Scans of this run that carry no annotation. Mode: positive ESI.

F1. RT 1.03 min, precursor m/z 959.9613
  peak_mz INTENSITY
  786.361        47
  823.577        44
  857.137        41
  870.140        44
  932.336        47
  957.943        47
  959.960       999

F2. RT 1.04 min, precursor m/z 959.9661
  peak_mz INTENSITY
  274.142        65
  724.704        60
  778.624        58
  821.627        60
  959.966       999

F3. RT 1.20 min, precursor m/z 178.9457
  peak_mz INTENSITY
   95.086        66
   97.994        68
  101.004       999
  102.005        84
  105.066        63
  118.997        64
  126.010        67
  133.993        69
  137.000       100
  138.001        64
  140.008        90
  147.006       200
  161.131        71
  162.972        68

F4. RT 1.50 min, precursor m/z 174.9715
  peak_mz INTENSITY
   97.994       501
   98.990        84
  100.988        96
  106.999       712
  107.050        88
  111.047        85
  116.005       999
  117.006       237
  125.008       239
  137.001       458
  146.006       519
  147.003       225
  152.079        81
  173.081       109

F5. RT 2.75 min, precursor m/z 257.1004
  peak_mz INTENSITY
  101.060        68
  142.087       105
  147.116        72
  178.944       195
  179.965       109
  185.048       121
  189.163        70
  190.165        81
  193.083        70
  207.173       134
  213.948        77
  219.102        72
  239.159        72
  257.099       999

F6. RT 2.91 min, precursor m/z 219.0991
  peak_mz INTENSITY
  150.957       109
  152.111        72
  152.949        71
  155.070        69
  167.000        72
  169.075        81
  174.086        69
  180.062       154
  188.967        72
  201.977        69
  217.007        78
  217.085       123
  217.107       127
  219.099       999

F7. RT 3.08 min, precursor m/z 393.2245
  peak_mz INTENSITY
  151.114        38
  172.019        40
  172.053        47
  173.099        41
  182.063        42
  229.146        44
  262.159        38
  286.148        39
  301.153        39
  316.132        41
  355.209        56
  376.232        44
  391.210       608
  393.223       999

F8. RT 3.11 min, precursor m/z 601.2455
  peak_mz INTENSITY
  199.101       105
  213.071       152
  217.105       111
  218.110        82
  245.115        57
  281.150        54
  333.139        72
  385.145       114
  411.165       100
  412.159        88
  439.129        64
  442.217        56
  504.255        78
  601.245       999

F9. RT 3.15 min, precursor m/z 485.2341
  peak_mz INTENSITY
  141.019       376
  177.007       362
  182.074       348
  227.158       405
  337.172       369
  337.254       644
  385.906       369
  412.288       442
  413.261       919
  414.283       485
  448.309       507
  466.306       999
  470.289       449
  485.235       485

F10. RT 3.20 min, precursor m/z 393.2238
  peak_mz INTENSITY
  102.004        70
  108.087        65
  144.116        76
  196.095        78
  259.107        72
  275.148        69
  301.129        72
  318.173        76
  336.102        72
  346.152        65
  379.979        68
  390.255        85
  391.212       591
  393.222       999

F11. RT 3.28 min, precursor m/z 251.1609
  peak_mz INTENSITY
  119.084        77
  123.078       111
  140.151        83
  152.949        78
  171.055        74
  194.041        85
  205.201        94
  214.977        82
  227.030        83
  233.064        82
  234.949       127
  244.100        86
  249.150       110
  251.161       999

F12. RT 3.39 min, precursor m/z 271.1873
  peak_mz INTENSITY
   99.083        64
  120.068        54
  131.092        65
  133.103        55
  169.098        54
  195.118        54
  203.065        62
  204.013        57
  225.169        54
  227.993        56
  228.099        59
  254.225        65
  260.136        57
  271.188       999

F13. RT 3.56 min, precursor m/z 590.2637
  peak_mz INTENSITY
  291.098        85
  355.158       105
  356.170        95
  358.156        92
  379.994        80
  416.242        76
  438.158        73
  440.189        91
  454.858        80
  492.148        77
  513.286        75
  554.288        77
  588.528        86
  590.265       999

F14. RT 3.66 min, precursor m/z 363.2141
  peak_mz INTENSITY
  148.985        65
  191.116        85
  199.162        69
  205.118        75
  207.115        63
  230.997        69
  261.232        66
  283.099        82
  292.077        65
  314.164        62
  329.823        74
  355.081        66
  361.194       193
  363.213       999

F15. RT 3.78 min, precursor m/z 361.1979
  peak_mz INTENSITY
  152.104        86
  158.959       164
  162.106       113
  192.069        92
  211.052        86
  239.175       121
  281.754        98
  314.157        78
  317.116        88
  326.992        96
  336.095        88
  358.209        84
  359.218        80
  361.198       999

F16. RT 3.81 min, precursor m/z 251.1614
  peak_mz INTENSITY
  123.078        76
  133.068        88
  137.063        81
  149.058        72
  168.080        72
  169.090        72
  181.988        76
  196.062        77
  198.003        79
  207.098        74
  209.092        72
  223.954        69
  224.100        94
  251.162       999

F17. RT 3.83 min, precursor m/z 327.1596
  peak_mz INTENSITY
  146.108        27
  150.100        27
  189.101        30
  217.053        34
  235.960        29
  249.148        50
  251.161       114
  257.124        29
  285.276        61
  289.142        29
  294.287        37
  297.149       205
  325.229        39
  327.159       999

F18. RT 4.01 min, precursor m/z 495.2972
  peak_mz INTENSITY
  223.116        46
  235.100       175
  236.103        45
  253.109       130
  267.127       301
  268.132        82
  271.123       150
  285.137       494
  286.141        53
  303.147        90
  325.295        46
  463.277        55
  481.308        66
  495.300       999

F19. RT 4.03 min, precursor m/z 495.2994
  peak_mz INTENSITY
  207.107        60
  223.103        47
  235.100       604
  236.106        55
  253.111       358
  254.114        82
  267.125       183
  271.119       199
  272.124        74
  285.137       486
  286.142        86
  303.147       201
  463.267        63
  495.297       999

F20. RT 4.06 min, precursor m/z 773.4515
  peak_mz INTENSITY
  255.086        88
  273.142       849
  273.191        74
  274.150       135
  362.264       102
  363.282        84
  407.268        74
  437.192       683
  438.199       160
  523.293       212
  524.298        81
  545.236        87
  769.438        88
  773.451       999

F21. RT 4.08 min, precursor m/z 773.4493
  peak_mz INTENSITY
  161.866        76
  231.063        78
  257.137        63
  273.144       999
  274.148       283
  314.171        75
  315.067        69
  362.228        59
  379.238        66
  437.191       382
  438.198        70
  523.294       149
  661.692        67
  773.451       722

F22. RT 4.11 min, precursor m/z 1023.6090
  peak_mz INTENSITY
  251.166        78
  273.144       999
  274.145       112
  517.282        82
  523.293       320
  524.297       166
  525.333        73
  768.433        84
  769.425        76
  773.451       260
  774.458       100
  820.692        73
 1019.592       110
 1023.600       173

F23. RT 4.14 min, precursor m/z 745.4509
  peak_mz INTENSITY
  153.090        71
  183.031        77
  211.061        82
  251.161       123
  273.144        73
  293.131        75
  447.889        79
  485.237        80
  517.281       999
  518.277       210
  519.290       118
  521.282        82
  521.753        99
  523.303       129

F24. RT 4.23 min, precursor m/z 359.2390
  peak_mz INTENSITY
  145.023        76
  179.047        65
  184.072        57
  205.081        67
  216.107        59
  239.116        62
  283.097        59
  297.187        60
  313.212        59
  320.043        65
  343.318        60
  357.206       138
  357.275        65
  359.238       999

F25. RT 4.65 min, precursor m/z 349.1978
  peak_mz INTENSITY
   99.112        33
  155.107        49
  167.003        36
  177.127        37
  223.133        43
  235.089        35
  251.161       112
  257.185        34
  267.132        34
  269.231        37
  297.857        40
  303.205        52
  347.231        39
  349.198       999

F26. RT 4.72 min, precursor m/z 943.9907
  peak_mz INTENSITY
   50.029        78
  133.979        91
  273.148       103
  274.140        73
  391.277        87
  409.130        86
  413.084        73
  552.002        75
  829.828        93
  844.339        77
  864.187        86
  867.941        80
  898.384        84
  943.992       999

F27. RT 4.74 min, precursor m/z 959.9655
  peak_mz INTENSITY
  273.142       155
  273.171        73
  493.774        65
  594.070        65
  693.977        82
  725.369        65
  795.268        76
  803.376        68
  819.728        71
  843.010        68
  894.892        67
  919.198        81
  955.132        90
  959.965       999

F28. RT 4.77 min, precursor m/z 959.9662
  peak_mz INTENSITY
  132.037        68
  213.084        80
  251.156        61
  533.323        70
  744.963        61
  757.658        61
  794.841        84
  795.313        60
  823.985        61
  828.269        66
  869.109        63
  893.517        63
  903.187        79
  959.967       999

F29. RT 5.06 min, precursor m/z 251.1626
  peak_mz INTENSITY
  143.956        82
  166.913        63
  173.070        70
  176.904        63
  187.940        68
  189.162        60
  214.912        58
  226.128        54
  249.108        67
  249.147        80
  249.179        52
  251.161       999

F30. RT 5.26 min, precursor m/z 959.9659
  peak_mz INTENSITY
  135.052        73
  409.109        92
  475.981        72
  634.303        73
  653.733       110
  698.934        75
  750.726        72
  818.297        77
  847.748        73
  854.029        77
  889.546        72
  909.315        75
  930.837        77
  959.962       999

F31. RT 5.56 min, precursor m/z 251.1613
  peak_mz INTENSITY
  149.138        92
  196.039        90
  197.058       107
  198.934        77
  204.935        85
  222.156       101
  233.192        85
  249.082       101
  249.145        96
  249.186        96
  251.162       999

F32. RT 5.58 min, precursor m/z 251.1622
  peak_mz INTENSITY
  109.097        55
  114.922        77
  128.065        74
  133.080        76
  162.933        58
  168.049        60
  177.018        68
  215.175        66
  226.953       121
  227.144        80
  234.937        54
  236.094        96
  251.162       999

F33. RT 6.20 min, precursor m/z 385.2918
  peak_mz INTENSITY
  133.121        67
  154.071        65
  169.072        68
  187.147        61
  214.073        68
  240.917        61
  249.101        67
  320.157        63
  355.226       288
  356.232        75
  369.713        61
  370.724        58
  383.274        58
  385.293       999

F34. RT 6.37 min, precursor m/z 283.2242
  peak_mz INTENSITY
  124.123        55
  133.107        84
  151.109        77
  153.129        52
  162.979        57
  203.110        50
  211.964        57
  219.176        62
  237.224        87
  238.928        64
  244.262        53
  283.223       999

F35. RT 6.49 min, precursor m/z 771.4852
  peak_mz INTENSITY
  218.078        44
  226.955        66
  273.147        52
  384.125        47
  492.886        45
  495.355        42
  685.947        42
  692.232        46
  701.400        56
  706.083        46
  720.814        43
  723.890        44
  738.464        47
  771.487       999

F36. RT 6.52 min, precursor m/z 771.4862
  peak_mz INTENSITY
  119.047        59
  226.948        51
  273.139       109
  295.950        52
  301.181        49
  337.209        59
  341.116        56
  494.571        59
  499.167        49
  561.163        51
  690.437        52
  753.527        53
  768.052        49
  771.484       999

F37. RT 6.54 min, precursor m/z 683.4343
  peak_mz INTENSITY
  127.119        19
  221.077        18
  342.931        20
  405.161        18
  409.122        17
  430.125        18
  464.141        18
  547.322        17
  572.345        17
  597.315        28
  637.240        18
  679.497        29
  680.298        19
  683.434       999

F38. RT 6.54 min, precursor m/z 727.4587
  peak_mz INTENSITY
  226.949        40
  274.142        43
  287.156        69
  290.117        45
  301.136        89
  302.147        71
  447.203        43
  462.847        47
  575.134        40
  622.777        43
  663.513        57
  667.052        39
  685.243        39
  727.457       999

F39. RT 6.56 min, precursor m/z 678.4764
  peak_mz INTENSITY
  125.038       576
  234.888       540
  262.085       505
  309.163       658
  361.200       576
  390.888       540
  413.165       646
  445.227       540
  569.041       505
  571.279       529
  601.032       505
  614.328       540
  676.286       494
  678.482       999

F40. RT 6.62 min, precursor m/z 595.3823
  peak_mz INTENSITY
  155.066        18
  183.098        18
  287.158        20
  293.780        19
  371.163        19
  405.222        17
  421.206        17
  509.272        23
  524.849        18
  556.317        18
  571.355        18
  578.016        18
  582.047        22
  595.382       999

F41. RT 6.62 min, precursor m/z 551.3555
  peak_mz INTENSITY
  122.124        51
  135.055        54
  231.971        48
  263.108        47
  287.154        47
  288.928        47
  381.318        50
  439.154        49
  464.141        48
  476.312        55
  519.010        58
  528.013        48
  528.494        54
  551.355       999

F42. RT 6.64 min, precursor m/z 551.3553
  peak_mz INTENSITY
   71.944        22
  201.075        18
  251.172        21
  321.333        16
  386.238        19
  437.246        21
  465.250        40
  466.253        17
  497.265        19
  522.726        18
  525.994        16
  526.986        16
  527.025        20
  551.354       999

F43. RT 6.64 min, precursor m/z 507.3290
  peak_mz INTENSITY
  128.047        56
  142.057        50
  157.087        61
  171.063        59
  226.950        49
  287.141        51
  368.784        48
  396.713        59
  421.216       106
  422.240       101
  439.154        47
  447.910        51
  457.204        50
  507.328       999

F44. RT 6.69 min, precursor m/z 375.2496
  peak_mz INTENSITY
  127.161        63
  143.124        48
  163.075        57
  195.121       100
  208.096        59
  227.206        51
  249.113        46
  296.080        48
  301.149        86
  309.128        55
  325.198        50
  338.101        50
  373.211        49
  375.249       999

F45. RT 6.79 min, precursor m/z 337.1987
  peak_mz INTENSITY
  104.997        57
  131.083        61
  165.059        60
  170.925        64
  207.097        73
  233.154       141
  234.159        55
  251.160       343
  252.160        54
  258.194        55
  278.204        61
  279.234        52
  293.174       218
  337.198       999

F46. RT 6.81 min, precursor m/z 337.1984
  peak_mz INTENSITY
  161.137        18
  183.802        18
  233.153        59
  234.150        23
  251.162       197
  252.164        39
  258.279        20
  277.177        29
  285.945        16
  293.173       360
  294.178        42
  302.097        21
  335.217        25
  337.199       999

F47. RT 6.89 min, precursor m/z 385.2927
  peak_mz INTENSITY
  154.130        83
  197.097        69
  237.923        74
  270.313        78
  271.939        74
  273.135        85
  280.896        65
  300.173        74
  310.905        72
  312.743        93
  335.303        85
  338.888        65
  342.942        67
  385.291       999

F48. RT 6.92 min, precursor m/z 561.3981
  peak_mz INTENSITY
  135.050       103
  136.079        75
  251.162        70
  286.306        72
  301.201        72
  350.893        77
  424.897        74
  490.485        79
  513.209        72
  559.358       128
  561.395       999

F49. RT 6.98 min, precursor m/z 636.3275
  peak_mz INTENSITY
  146.096        39
  203.894        37
  226.946        34
  251.156        40
  273.148        36
  301.139        38
  348.292        49
  352.162        37
  363.141        62
  405.334        36
  462.241       186
  464.192        43
  464.235        65
  636.327       999

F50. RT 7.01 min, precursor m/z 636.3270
  peak_mz INTENSITY
  144.092         7
  366.256         8
  377.323         9
  378.354         7
  414.226         8
  430.907         7
  444.227         9
  462.238        32
  463.234        22
  464.237        28
  520.912         8
  600.339         9
  634.037         9
  636.327       999

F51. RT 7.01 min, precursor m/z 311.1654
  peak_mz INTENSITY
  134.016        50
  172.992        39
  235.135        40
  243.947        44
  251.159       266
  252.165        46
  267.132        49
  280.013        46
  281.154        69
  286.134        45
  309.206        28
  311.165       999

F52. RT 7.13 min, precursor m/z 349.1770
  peak_mz INTENSITY
  151.095        64
  183.918        48
  226.182        49
  235.132        48
  267.162        59
  273.151        54
  298.843        46
  299.057        50
  306.224        46
  309.203        47
  319.312        71
  333.294       141
  334.273        50
  349.178       999

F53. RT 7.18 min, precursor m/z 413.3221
  peak_mz INTENSITY
  195.085        36
  225.049        34
  239.168        34
  262.127        40
  289.914        38
  299.181        34
  302.128        40
  311.190        34
  322.283        34
  323.041        37
  389.720        40
  397.325        39
  411.312       231
  413.324       999

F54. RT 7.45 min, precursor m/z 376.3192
  peak_mz INTENSITY
  106.947        97
  114.134        75
  133.089       114
  137.971        67
  195.123       166
  205.067        84
  248.265        71
  274.109        79
  289.115        80
  307.105        69
  311.265       114
  343.216        79
  370.870        77
  376.318       999

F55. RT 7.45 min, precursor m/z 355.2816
  peak_mz INTENSITY
  111.064       108
  128.067        75
  266.989        98
  279.141        79
  280.199        79
  288.920        73
  313.296        83
  331.305        73
  353.246        77
  355.282       999

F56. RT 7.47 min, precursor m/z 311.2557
  peak_mz INTENSITY
  111.999        42
  175.111        42
  195.101        48
  231.039        37
  236.106        40
  253.892        34
  269.908        51
  276.835        34
  278.161        41
  286.936        36
  292.352        50
  309.205       157
  309.256        36
  311.256       999

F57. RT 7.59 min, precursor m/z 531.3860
  peak_mz INTENSITY
  127.044        62
  158.959        85
  207.101        62
  217.062        79
  221.133        75
  295.197        77
  388.895        80
  421.034        72
  428.875        62
  446.466        61
  454.140        72
  480.473        62
  529.033        73
  531.387       999

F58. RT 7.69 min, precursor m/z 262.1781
  peak_mz INTENSITY
  100.020        47
  180.980        57
  197.052        42
  216.986        48
  221.131        48
  224.849        44
  233.128        50
  242.123        41
  258.282        43
  259.292        50
  260.123        41
  260.168        61
  260.284        94
  262.179       999

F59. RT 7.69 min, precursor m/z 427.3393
  peak_mz INTENSITY
  127.154       105
  167.183        80
  193.033        88
  199.114        80
  275.099        78
  288.920        80
  293.906       111
  320.905        82
  337.720        70
  383.279        96
  385.191        90
  409.693        76
  413.165        68
  427.339       999

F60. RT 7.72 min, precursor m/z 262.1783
  peak_mz INTENSITY
  135.055        49
  175.087        46
  176.877        57
  183.859        67
  189.871        52
  190.984        48
  220.941        48
  253.150        54
  259.969        46
  260.130        58
  260.203        74
  262.178       999

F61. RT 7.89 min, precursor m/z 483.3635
  peak_mz INTENSITY
  111.116        91
  157.170        91
  224.073       103
  232.132       115
  245.136       113
  288.918       186
  299.098        89
  335.037        95
  347.913        97
  356.921        91
  446.294        95
  461.469       103
  481.248       111
  483.363       999

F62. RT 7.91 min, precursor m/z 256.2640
  peak_mz INTENSITY
  102.091        19
  107.087        20
  122.082        16
  158.152        15
  180.151        16
  184.978        21
  202.994        19
  203.090        25
  207.064        19
  213.104        18
  218.110        18
  237.193        18
  254.145        21
  256.263       999

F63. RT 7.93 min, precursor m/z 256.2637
  peak_mz INTENSITY
  102.091        19
  114.090        15
  116.105        16
  130.121        18
  143.105        15
  163.065        16
  163.144        16
  164.816        16
  185.978        16
  224.157        17
  237.230        18
  238.224        15
  240.256        16
  256.263       999

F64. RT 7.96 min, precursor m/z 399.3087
  peak_mz INTENSITY
  184.888        63
  210.974        81
  229.164        72
  298.352        64
  323.188        61
  332.931        69
  335.876        69
  347.709        69
  355.333        67
  357.143        94
  373.981        82
  397.247        82
  397.293        64
  399.308       999

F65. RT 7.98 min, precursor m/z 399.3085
  peak_mz INTENSITY
  239.241        72
  262.965        78
  264.232        97
  272.175        89
  282.908        70
  299.156       107
  307.870        83
  314.273        68
  318.216        70
  355.220        85
  357.203        72
  378.904        68
  397.232        81
  399.308       999

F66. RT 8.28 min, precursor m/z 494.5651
  peak_mz INTENSITY
  226.957       111
  249.185        53
  288.922        79
  307.224        53
  318.734        59
  381.311        53
  424.899        53
  428.879        60
  439.350        53
  445.815        61
  452.238        53
  479.806        67
  492.341        64
  494.565       999

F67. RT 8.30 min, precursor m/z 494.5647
  peak_mz INTENSITY
  158.965        73
  161.129        46
  163.075        45
  200.958        49
  226.950        92
  242.278        64
  376.209        37
  379.847        38
  385.008        38
  402.842        43
  467.737        37
  478.351        38
  488.530        43
  494.566       999

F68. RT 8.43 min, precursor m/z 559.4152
  peak_mz INTENSITY
  180.105        66
  216.924        66
  227.951        70
  235.125        73
  247.097        68
  252.160        63
  270.906        78
  288.928        68
  323.137        84
  331.103        77
  424.907       120
  462.804        68
  513.353        68
  559.415       999

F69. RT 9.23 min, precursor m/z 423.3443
  peak_mz INTENSITY
  102.058        61
  147.947        58
  423.344       999

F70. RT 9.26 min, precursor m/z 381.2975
  peak_mz INTENSITY
  109.102        99
  110.103        71
  130.077        69
  177.123        58
  226.952        69
  239.236        72
  243.947        56
  253.042        82
  314.170        50
  341.173        53
  378.327        51
  381.298       999

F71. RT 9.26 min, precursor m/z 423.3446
  peak_mz INTENSITY
  168.984        58
  180.988        64
  227.021        66
  356.076        77
  397.267        53
  423.343       999

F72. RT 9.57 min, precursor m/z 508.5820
  peak_mz INTENSITY
  158.964        81
  184.129        85
  196.025        76
  226.954        85
  245.217        72
  277.998        94
  284.339        89
  288.929        70
  413.242        83
  443.741        81
  461.306        70
  506.356        91
  506.574        89
  508.581       999

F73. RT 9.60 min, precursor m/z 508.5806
  peak_mz INTENSITY
  140.153        83
  172.121        68
  226.955        77
  254.291        83
  306.894        71
  311.035        73
  372.155        68
  440.318        66
  448.289        81
  467.328        77
  470.353        68
  490.383       158
  506.570       101
  508.580       999

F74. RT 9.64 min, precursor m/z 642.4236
  peak_mz INTENSITY
  226.952       175
  238.910        72
  244.044        72
  283.259        61
  362.933        86
  471.096        89
  473.800        65
  574.480        62
  578.092        71
  606.382        62
  639.264        68
  639.952        62
  640.446        97
  642.421       999

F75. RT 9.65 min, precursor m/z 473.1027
  peak_mz INTENSITY
  116.054       243
  118.050       130
  162.880        99
  172.115       590
  173.126       121
  184.883        95
  200.864        99
  286.035       121
  397.697        99
  413.380       130
  471.107       999
  471.217        95
  471.332        88
  473.105       440

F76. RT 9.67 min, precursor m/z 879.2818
  peak_mz INTENSITY
  116.053        64
  158.966        35
  172.115       190
  173.120        52
  268.025        36
  286.038        43
  288.034        34
  358.928        27
  466.537        30
  471.105       999
  472.110       243
  473.103       717
  474.104       170
  475.099        76

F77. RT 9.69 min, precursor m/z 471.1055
  peak_mz INTENSITY
  116.053        41
  151.824        15
  172.115        88
  173.121        21
  268.022        16
  286.035        16
  288.032        29
  395.159        33
  441.150        14
  467.539        15
  468.542        42
  469.373        16
  469.515        16
  471.106       999

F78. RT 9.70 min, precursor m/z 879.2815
  peak_mz INTENSITY
  117.054        39
  128.141        48
  172.115       193
  173.118        60
  226.948        91
  268.023        39
  288.036        57
  396.166        43
  431.175        49
  471.104       999
  472.109       364
  473.101       628
  474.106       210
  475.097        79

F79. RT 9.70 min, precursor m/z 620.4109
  peak_mz INTENSITY
  201.172       113
  210.113       113
  244.931       130
  440.895       127
  522.598       155
  574.447       135
  578.303       116
  586.470       144
  588.509       116
  609.426       130
  609.906       144
  617.414       174
  618.436       237
  620.411       999

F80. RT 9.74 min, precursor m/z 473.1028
  peak_mz INTENSITY
   96.090        27
  116.052        37
  128.142        37
  172.115       154
  173.120        41
  183.131        39
  268.023        39
  286.039        44
  288.037        32
  395.156        37
  440.301        29
  471.104       999
  471.325        50
  473.102       536

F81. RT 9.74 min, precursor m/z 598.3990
  peak_mz INTENSITY
  139.072        85
  235.132        85
  248.880        89
  430.928        89
  481.447        99
  482.758        85
  543.392        87
  546.772        89
  591.787        95
  595.526        89
  595.916       147
  596.418        87
  596.592        89
  598.396       999

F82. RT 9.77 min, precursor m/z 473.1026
  peak_mz INTENSITY
  111.024        36
  116.052        53
  128.144        93
  172.115       188
  174.111        55
  210.116        36
  286.039        85
  288.025        42
  428.232        43
  445.281        36
  471.105       999
  471.294        58
  471.326        82
  473.105       664

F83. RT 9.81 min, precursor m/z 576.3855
  peak_mz INTENSITY
  122.054        36
  137.056        45
  221.131        40
  314.269        71
  390.844        49
  431.923        49
  439.243        41
  441.865        36
  573.408        74
  573.445        60
  573.493        43
  573.900        76
  574.401        87
  576.383       999

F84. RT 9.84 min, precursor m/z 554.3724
  peak_mz INTENSITY
  131.087        73
  279.028        64
  284.916        69
  297.331        61
  326.815        64
  474.499        74
  512.411        77
  528.324        66
  532.711        77
  551.382       117
  551.661        66
  552.384       126
  552.531        64
  554.369       999

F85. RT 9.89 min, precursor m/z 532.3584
  peak_mz INTENSITY
  135.055        37
  204.093        37
  226.953        62
  232.135        44
  233.182        37
  301.222        40
  329.240        49
  361.175        39
  473.233        37
  499.363        39
  521.864        54
  529.378        66
  530.388        82
  532.359       999

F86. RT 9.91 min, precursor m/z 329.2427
  peak_mz INTENSITY
  124.125        86
  139.109        65
  172.142        59
  173.867        67
  187.117        63
  240.876        59
  269.290        60
  285.313        60
  295.892        59
  303.288        60
  304.291        60
  309.328        62
  309.699        63
  329.242       999

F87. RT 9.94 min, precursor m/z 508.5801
  peak_mz INTENSITY
  107.964        34
  144.080        34
  242.296        35
  254.155        39
  270.316        46
  290.164        34
  299.177        37
  306.895        39
  319.230        40
  471.108        48
  500.858        38
  506.375        34
  506.561        77
  508.579       999

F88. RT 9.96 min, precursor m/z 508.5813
  peak_mz INTENSITY
  144.078        57
  182.999        37
  270.277        43
  270.317        42
  330.246        38
  361.012        49
  374.897        41
  395.244        38
  401.987        39
  410.487        45
  442.844        38
  467.281        49
  499.857        47
  508.582       999

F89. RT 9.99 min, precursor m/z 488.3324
  peak_mz INTENSITY
  125.131        69
  188.101        83
  192.105        78
  198.987        65
  273.144        44
  477.342        91
  478.852        85
  485.353        56
  486.493        85
  488.333       999

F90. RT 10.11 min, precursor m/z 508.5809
  peak_mz INTENSITY
  227.141        49
  243.118        45
  256.296        91
  405.174        47
  430.113        46
  436.276        56
  441.330        63
  445.966        57
  451.794        55
  474.836        47
  499.349        50
  506.450        49
  506.562        65
  508.581       999

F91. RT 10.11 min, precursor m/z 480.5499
  peak_mz INTENSITY
  169.087        88
  184.891        84
  255.286        94
  277.209        70
  281.984        76
  286.757        76
  309.184        82
  439.141        72
  478.307       119
  478.386        76
  478.538       119
  480.549       999

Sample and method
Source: Cyanobacteria
MS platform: maXis
Preparation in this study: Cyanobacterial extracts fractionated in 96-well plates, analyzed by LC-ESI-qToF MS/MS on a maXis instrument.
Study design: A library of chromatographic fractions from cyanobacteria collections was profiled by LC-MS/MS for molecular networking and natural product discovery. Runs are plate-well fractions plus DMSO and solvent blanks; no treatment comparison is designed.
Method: LC-ESI-qToF MS/MS, maXis
Data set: Cyanobacteria
